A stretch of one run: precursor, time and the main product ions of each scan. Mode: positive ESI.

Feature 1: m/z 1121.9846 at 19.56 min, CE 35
MEDIUM [5-20%]: 322.2168 678.0642 777.9880 779.6281 790.3739 858.0486 991.2163 | TALL [above 20% of base peak]: 878.3723 890.2550 990.1670

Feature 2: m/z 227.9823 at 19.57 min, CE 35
SHORT [below 5%]: 211.2572 212.0682 | MEDIUM [5-20%]: 209.9697 | TALL [above 20% of base peak]: 186.9868

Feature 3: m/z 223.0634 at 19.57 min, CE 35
SHORT [below 5%]: 177.0084 205.0509 | MEDIUM [5-20%]: 152.0563 208.9907 | TALL [above 20% of base peak]: 207.0480

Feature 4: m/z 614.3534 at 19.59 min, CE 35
TALL [above 20% of base peak]: 356.3862 487.6576 554.8619 557.9205 567.9882 571.0268 590.7884 595.7565 596.6760 598.7236

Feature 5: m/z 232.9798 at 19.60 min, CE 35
SHORT [below 5%]: 215.0049 | MEDIUM [5-20%]: 217.8871 | TALL [above 20% of base peak]: 191.8055

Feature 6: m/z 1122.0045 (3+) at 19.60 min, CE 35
SHORT [below 5%]: 666.2416 790.1653 891.0105 | MEDIUM [5-20%]: 433.5787 778.1082 878.1272 879.0765 890.1151 | TALL [above 20% of base peak]: 990.1995 991.1915

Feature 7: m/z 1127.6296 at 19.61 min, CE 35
MEDIUM [5-20%]: 1110.4454 | TALL [above 20% of base peak]: 684.9451

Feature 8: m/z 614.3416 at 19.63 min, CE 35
TALL [above 20% of base peak]: 257.2744 534.1933 541.2442 572.5991 590.9756 596.0696 605.7664 610.9487

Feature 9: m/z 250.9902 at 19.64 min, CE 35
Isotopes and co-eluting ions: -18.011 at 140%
MEDIUM [5-20%]: 117.1014 136.0887 173.1535 180.1969 209.0742 222.9376 | TALL [above 20% of base peak]: 174.9916 210.0008 233.0198 234.9022

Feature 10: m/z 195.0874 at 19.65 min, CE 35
MEDIUM [5-20%]: 88.9744 132.9655 151.1050 | TALL [above 20% of base peak]: 137.9928 176.8837

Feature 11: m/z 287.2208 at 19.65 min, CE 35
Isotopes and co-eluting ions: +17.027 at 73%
MEDIUM [5-20%]: 124.9731 209.2278 241.1991 266.1372 | TALL [above 20% of base peak]: 187.0490 222.8900 225.0231 246.0028 268.9872 270.1205

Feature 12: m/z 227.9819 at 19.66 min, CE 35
MEDIUM [5-20%]: 205.0279 209.8711 211.9939 | TALL [above 20% of base peak]: 186.9264

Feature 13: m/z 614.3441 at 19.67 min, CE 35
MEDIUM [5-20%]: 534.8026 578.5107 597.7499 | TALL [above 20% of base peak]: 357.1054 542.6138 551.7010 570.9584 572.6121 585.7476 596.2081

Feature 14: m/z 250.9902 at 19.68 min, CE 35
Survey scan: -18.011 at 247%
MEDIUM [5-20%]: 117.0743 136.1498 173.9301 180.0168 191.0799 209.0679 209.8215 234.9130 | TALL [above 20% of base peak]: 175.0609 232.9513

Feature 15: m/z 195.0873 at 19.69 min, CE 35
SHORT [below 5%]: 163.0321 | MEDIUM [5-20%]: 88.9470 132.9433 151.0284 | TALL [above 20% of base peak]: 137.9727 176.8885

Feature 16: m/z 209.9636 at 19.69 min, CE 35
SHORT [below 5%]: 168.9867 | MEDIUM [5-20%]: 168.0029 | TALL [above 20% of base peak]: 191.8668

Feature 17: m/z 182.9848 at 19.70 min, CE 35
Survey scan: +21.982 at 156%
MEDIUM [5-20%]: 165.0538 | TALL [above 20% of base peak]: 141.9035

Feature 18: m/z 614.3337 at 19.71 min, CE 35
TALL [above 20% of base peak]: 554.9413 568.0327 572.8380 578.7593 588.7350 595.4796 596.2178 597.1647 601.5691 605.8542

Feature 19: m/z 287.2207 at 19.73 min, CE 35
MEDIUM [5-20%]: 189.2017 227.1225 230.7964 240.9667 245.1790 269.9463 | TALL [above 20% of base peak]: 187.0368 224.7907 268.3313 269.0512

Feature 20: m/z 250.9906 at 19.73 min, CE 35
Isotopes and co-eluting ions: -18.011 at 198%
MEDIUM [5-20%]: 117.0125 174.1194 175.0402 180.0040 181.1347 205.0100 208.8333 234.9303 | TALL [above 20% of base peak]: 210.0707 232.9584

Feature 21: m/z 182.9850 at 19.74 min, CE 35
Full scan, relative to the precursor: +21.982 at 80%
MEDIUM [5-20%]: 164.9699 | TALL [above 20% of base peak]: 141.9045

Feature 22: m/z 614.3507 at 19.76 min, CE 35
MEDIUM [5-20%]: 454.3360 574.8404 | TALL [above 20% of base peak]: 572.8292 585.7860 586.7372 590.5914 595.9649 597.0591 611.4405

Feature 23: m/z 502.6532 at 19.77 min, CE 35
MEDIUM [5-20%]: 480.2840 | TALL [above 20% of base peak]: 293.2363 335.0599 379.2959 445.3814 462.0162 466.1342 475.2598 483.9450 484.8516

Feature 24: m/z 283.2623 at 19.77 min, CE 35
MEDIUM [5-20%]: 95.0781 108.9247 132.9972 135.1059 177.0653 213.2518 241.2461 | TALL [above 20% of base peak]: 247.2299 265.1383 267.1313

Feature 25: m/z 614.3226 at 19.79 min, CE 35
MEDIUM [5-20%]: 270.8106 | TALL [above 20% of base peak]: 359.1723 554.8795 567.7940 576.9482 577.9324 581.2779 584.4282 595.6862 596.9306

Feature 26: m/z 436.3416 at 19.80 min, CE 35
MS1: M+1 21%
SHORT [below 5%]: 417.2500 | MEDIUM [5-20%]: 149.0484 | TALL [above 20% of base peak]: 391.1604

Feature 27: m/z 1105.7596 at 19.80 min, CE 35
MEDIUM [5-20%]: 1063.4863 | TALL [above 20% of base peak]: 917.1630 1006.9028

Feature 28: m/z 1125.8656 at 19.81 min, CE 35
TALL [above 20% of base peak]: 874.2013 1108.0422

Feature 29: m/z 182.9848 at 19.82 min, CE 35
MEDIUM [5-20%]: 165.0162 | TALL [above 20% of base peak]: 141.9359

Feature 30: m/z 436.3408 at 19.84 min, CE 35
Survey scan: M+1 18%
SHORT [below 5%]: 394.4759 395.1058 | MEDIUM [5-20%]: 390.3169 418.0609 | TALL [above 20% of base peak]: 390.9779

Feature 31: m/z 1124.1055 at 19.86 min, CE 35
TALL [above 20% of base peak]: 777.9913 780.0555 857.8546 879.2482 892.3744 990.7637 992.3394 1080.1034 1116.3660

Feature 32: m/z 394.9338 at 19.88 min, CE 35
TALL [above 20% of base peak]: 131.1047 193.1484 240.2388 282.1647 303.1661 330.8196 349.1014 353.6617 372.9897 377.3817

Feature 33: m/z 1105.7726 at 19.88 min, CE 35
TALL [above 20% of base peak]: 950.7253 1062.3481

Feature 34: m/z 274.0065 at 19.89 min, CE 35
MEDIUM [5-20%]: 190.1439 231.1118 250.7357 | TALL [above 20% of base peak]: 121.1453 215.0256 217.2703 227.9611 233.0361 256.1678 264.9742

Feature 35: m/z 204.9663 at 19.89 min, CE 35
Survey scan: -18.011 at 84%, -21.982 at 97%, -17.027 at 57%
MEDIUM [5-20%]: 189.2343 | TALL [above 20% of base peak]: 149.0411 158.9036 161.0045 162.9594 164.0106 176.8302 179.0030 187.0484 190.0426

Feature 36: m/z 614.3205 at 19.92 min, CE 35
MEDIUM [5-20%]: 529.6539 569.8956 596.9291 599.6794 | TALL [above 20% of base peak]: 499.3264 567.4395 569.1776 570.8256 596.1232 612.7545

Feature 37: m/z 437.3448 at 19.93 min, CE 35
MEDIUM [5-20%]: 149.0582 243.2735 279.7816 347.0649 395.9004 419.9318 430.9488 | TALL [above 20% of base peak]: 391.2756 392.1454 418.9372

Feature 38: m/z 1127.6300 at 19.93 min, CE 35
TALL [above 20% of base peak]: 684.1863 941.8732 995.9128

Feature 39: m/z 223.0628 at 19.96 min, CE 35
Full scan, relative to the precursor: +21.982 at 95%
SHORT [below 5%]: 205.0658 | MEDIUM [5-20%]: 152.0829 208.9853 | TALL [above 20% of base peak]: 207.0019

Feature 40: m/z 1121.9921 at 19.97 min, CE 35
MEDIUM [5-20%]: 754.0883 766.0557 778.1213 891.2789 970.1991 991.2494 | TALL [above 20% of base peak]: 790.2222 878.1135 890.0842 990.1608

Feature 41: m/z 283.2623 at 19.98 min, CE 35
MEDIUM [5-20%]: 89.1270 94.9280 108.9048 176.9426 194.9653 213.0967 | TALL [above 20% of base peak]: 133.0501 247.2526 265.1799 266.9651

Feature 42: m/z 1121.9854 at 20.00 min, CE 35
SHORT [below 5%]: 646.0388 787.1586 891.2305 | MEDIUM [5-20%]: 765.9346 778.1700 970.0615 991.2078 | TALL [above 20% of base peak]: 878.0789 890.1121 990.1694

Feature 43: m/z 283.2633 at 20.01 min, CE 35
MEDIUM [5-20%]: 121.0838 133.0631 149.0363 177.0975 237.0779 242.0485 254.9353 | TALL [above 20% of base peak]: 135.1068 265.1368 267.1663

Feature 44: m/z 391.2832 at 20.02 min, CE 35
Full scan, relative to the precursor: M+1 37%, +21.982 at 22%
MEDIUM [5-20%]: 166.9095 198.7977 279.3428 303.1150 338.3364 347.1839 351.1292 | TALL [above 20% of base peak]: 148.9678 149.9403 168.2002

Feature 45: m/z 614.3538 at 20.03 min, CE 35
MEDIUM [5-20%]: 493.4105 521.4395 577.9758 | TALL [above 20% of base peak]: 331.3099 414.3348 568.8692 576.0749 589.7836 597.3799 604.7079

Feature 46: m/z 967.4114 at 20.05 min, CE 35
TALL [above 20% of base peak]: 753.3360 838.8440 898.8577 917.6782 967.4003

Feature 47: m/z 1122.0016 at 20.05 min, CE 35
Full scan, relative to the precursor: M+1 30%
MEDIUM [5-20%]: 655.1288 778.8621 869.9017 879.0240 891.1246 | TALL [above 20% of base peak]: 778.0932 878.1554 890.0848 990.1809 991.1604

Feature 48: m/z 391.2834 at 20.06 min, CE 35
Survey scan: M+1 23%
MEDIUM [5-20%]: 287.0170 350.8771 375.0637 | TALL [above 20% of base peak]: 149.1005 150.0137 167.0155 261.2093 280.2592 302.8721 373.8171

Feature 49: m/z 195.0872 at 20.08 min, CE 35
MEDIUM [5-20%]: 89.0298 132.9486 151.0762 | TALL [above 20% of base peak]: 137.9814 176.9364

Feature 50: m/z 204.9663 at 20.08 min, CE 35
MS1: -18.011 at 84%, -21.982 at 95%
MEDIUM [5-20%]: 121.0555 | TALL [above 20% of base peak]: 132.8801 149.0752 158.8465 160.9343 162.9667 163.9661 176.8868 187.0705 189.9718

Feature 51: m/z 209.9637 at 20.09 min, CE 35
SHORT [below 5%]: 169.0448 | TALL [above 20% of base peak]: 191.9000

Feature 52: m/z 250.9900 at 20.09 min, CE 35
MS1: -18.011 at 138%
MEDIUM [5-20%]: 116.8717 136.0126 175.0002 180.1021 205.0475 208.8572 209.8971 222.8881 234.9897 | TALL [above 20% of base peak]: 233.0215

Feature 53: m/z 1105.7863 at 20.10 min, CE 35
TALL [above 20% of base peak]: 1062.5355 1088.7048

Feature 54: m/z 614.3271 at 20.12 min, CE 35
TALL [above 20% of base peak]: 367.0830 429.9111 478.0428 526.1170 539.6511 553.2902 587.0351 591.3043 595.6212 599.5696

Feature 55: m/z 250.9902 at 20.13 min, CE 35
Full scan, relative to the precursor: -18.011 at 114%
MEDIUM [5-20%]: 116.9785 176.2206 180.1796 209.1847 210.0590 222.9858 | TALL [above 20% of base peak]: 136.1239 174.9973 232.9915 235.0625

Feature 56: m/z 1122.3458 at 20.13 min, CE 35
SHORT [below 5%]: 879.1576 | MEDIUM [5-20%]: 766.1479 778.3472 779.2433 891.2399 969.9821 | TALL [above 20% of base peak]: 878.0665 890.1555 990.1493 991.2028

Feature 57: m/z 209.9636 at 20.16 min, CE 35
SHORT [below 5%]: 194.0735 | MEDIUM [5-20%]: 169.0051 | TALL [above 20% of base peak]: 191.8225

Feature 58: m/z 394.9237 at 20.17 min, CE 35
TALL [above 20% of base peak]: 231.2024 321.3130 349.8411 351.3297 353.1037 353.9911 372.8742 377.1551 381.8700 386.0174

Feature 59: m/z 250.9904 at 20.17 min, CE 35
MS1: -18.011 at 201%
MEDIUM [5-20%]: 117.0007 136.1017 180.1459 209.0897 215.1767 222.9651 234.8917 | TALL [above 20% of base peak]: 175.0029 210.0192 232.9298

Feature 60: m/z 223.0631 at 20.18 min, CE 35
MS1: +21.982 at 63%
SHORT [below 5%]: 205.1016 | MEDIUM [5-20%]: 152.0136 209.0947 | TALL [above 20% of base peak]: 206.9951

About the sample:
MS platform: LTQ-FT (Thermo Fisher Scientific)
Sample: a blank or control run
Study: LC-MS analysis of parsley
Accession: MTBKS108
